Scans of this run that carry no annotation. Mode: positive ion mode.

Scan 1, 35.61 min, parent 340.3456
199.1852 ... 2, 227.2285 ... 3, 228.2397 ... 2, 241.2167 ... 3, 242.2579 ... 4, 256.2596 ... 3, 269.2856 ... 2, 284.2758 ... 4, 296.3612 ... 12, 303.3481 ... 4, 304.3785 ... 6, 305.3468 ... 49, 322.3700 ... 12, 323.3485 ... 100, 323.9951 ... 3

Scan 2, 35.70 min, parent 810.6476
93.0514 ... 3, 120.9654 ... 7, 184.0727 ... 100, 195.1956 ... 3, 207.9972 ... 40, 227.1985 ... 12, 231.2685 ... 3, 236.0819 ... 3, 265.2480 ... 4, 271.7674 ... 3, 318.7555 ... 4, 338.3402 ... 6, 339.2891 ... 4, 342.1225 ... 4, 361.1922 ... 9, 417.2553 ... 11, 603.5330 ... 10, 625.5149 ... 15

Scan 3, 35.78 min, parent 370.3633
123.1458 ... 3, 167.1339 ... 4, 296.3395 ... 7, 310.3229 ... 4, 314.3241 ... 50, 323.3640 ... 4, 324.3775 ... 6, 325.3228 ... 6, 334.3225 ... 7, 335.3554 ... 20, 342.3744 ... 5, 352.3448 ... 100, 353.3205 ... 12

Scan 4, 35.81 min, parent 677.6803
312.3883 ... 3, 321.3435 ... 3, 322.3012 ... 3, 338.3696 ... 52, 339.3242 ... 100, 340.3241 ... 54, 565.3035 ... 6, 617.5587 ... 2, 619.4800 ... 7, 620.5087 ... 2, 621.3575 ... 8, 622.4761 ... 3, 659.5038 ... 15, 660.5244 ... 7, 661.5132 ... 7, 666.2175 ... 2

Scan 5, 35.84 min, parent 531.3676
227.2025 ... 3, 269.1304 ... 5, 270.9142 ... 2, 306.3554 ... 2, 310.2994 ... 2, 362.4006 ... 2, 403.3729 ... 3, 419.3006 ... 6, 427.3618 ... 2, 431.3326 ... 2, 435.3498 ... 2, 438.3029 ... 2, 456.4740 ... 4, 457.4370 ... 2, 471.7183 ... 3, 473.3919 ... 6, 475.3666 ... 45, 481.4167 ... 2, 486.3680 ... 14, 487.5258 ... 2, 489.5138 ... 3, 495.7747 ... 6, 496.5569 ... 3, 503.4360 ... 5, 507.0454 ... 6, 513.2966 ... 100, 514.4103 ... 14

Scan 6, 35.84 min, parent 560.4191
387.2014 ... 5, 402.2325 ... 6, 415.4834 ... 4, 417.2056 ... 7, 430.2653 ... 4, 431.4859 ... 5, 433.3539 ... 4, 442.2026 ... 10, 444.5149 ... 4, 447.4262 ... 4, 448.3905 ... 5, 473.2973 ... 100, 476.4521 ... 12, 497.6580 ... 6, 500.7272 ... 11, 502.4922 ... 13, 503.5001 ... 6, 504.3456 ... 23, 514.5125 ... 5, 515.4119 ... 19, 524.3611 ... 4, 525.4095 ... 10, 526.4017 ... 4, 539.8539 ... 6, 541.5588 ... 16, 542.4765 ... 84, 543.4260 ... 64, 552.4568 ... 4

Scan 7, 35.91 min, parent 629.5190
363.2730 ... 2, 364.2808 ... 1, 431.3351 ... 22, 461.3334 ... 3, 475.3980 ... 7, 487.3972 ... 3, 500.4036 ... 1, 517.3955 ... 43, 543.4596 ... 9, 557.4742 ... 1, 614.4973 ... 2, 629.5207 ... 100

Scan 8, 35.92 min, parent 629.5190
364.3113 ... 3, 431.3532 ... 18, 461.3322 ... 5, 475.4330 ... 2, 487.3967 ... 7, 517.3805 ... 100, 543.4312 ... 14

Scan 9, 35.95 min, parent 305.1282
249.0659 ... 100, 287.2887 ... 4

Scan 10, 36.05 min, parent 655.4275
181.1544 ... 12, 281.2455 ... 9, 295.1865 ... 9, 311.2094 ... 11, 335.2843 ... 8, 349.3432 ... 8, 355.1616 ... 8, 356.3016 ... 8, 370.3652 ... 11, 371.2694 ... 14, 475.3324 ... 18, 481.3767 ... 12, 497.4657 ... 15, 501.5446 ... 10, 509.7359 ... 9, 529.4916 ... 12, 543.4993 ... 100, 565.6738 ... 8, 567.3818 ... 8, 595.6804 ... 13, 597.5390 ... 30, 599.4673 ... 68, 609.8792 ... 20, 619.7382 ... 8, 627.6530 ... 11, 637.5872 ... 89, 638.4638 ... 31, 647.0445 ... 10

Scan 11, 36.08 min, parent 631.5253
140.1064 ... 3, 363.2717 ... 4, 364.2770 ... 8, 365.2799 ... 4, 389.2824 ... 3, 390.2905 ... 1, 431.3342 ... 7, 432.3374 ... 21, 433.3406 ... 17, 446.3497 ... 2, 462.3349 ... 1, 463.3368 ... 2, 475.3968 ... 7, 476.4014 ... 26, 477.4042 ... 18, 489.4047 ... 2, 501.4092 ... 2, 502.4108 ... 3, 517.3915 ... 2, 518.3990 ... 22, 519.4019 ... 27, 544.4606 ... 4, 545.4650 ... 7, 557.4653 ... 2, 558.4783 ... 3, 559.4869 ... 3, 616.5080 ... 2, 631.5280 ... 100

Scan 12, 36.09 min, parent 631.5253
364.3362 ... 3, 365.2982 ... 4, 431.4004 ... 6, 432.3688 ... 15, 433.3597 ... 11, 462.3940 ... 3, 463.3526 ... 3, 475.4246 ... 2, 476.4240 ... 6, 477.4501 ... 3, 488.4984 ... 6, 489.4933 ... 5, 517.5236 ... 18, 518.4980 ... 100, 519.4138 ... 92, 520.0637 ... 3, 544.4974 ... 12, 545.4883 ... 13, 601.5602 ... 2, 613.6171 ... 3

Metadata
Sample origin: Homo sapiens
Mass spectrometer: LTQ Orbitrap Velos
Treatment: icMERS-CoV infection
Time: 36 h
Method: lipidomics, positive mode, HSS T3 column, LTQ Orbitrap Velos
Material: primary human microvascular endothelial cells
Extract: MPLEx chloroform phase (lipids)
Study: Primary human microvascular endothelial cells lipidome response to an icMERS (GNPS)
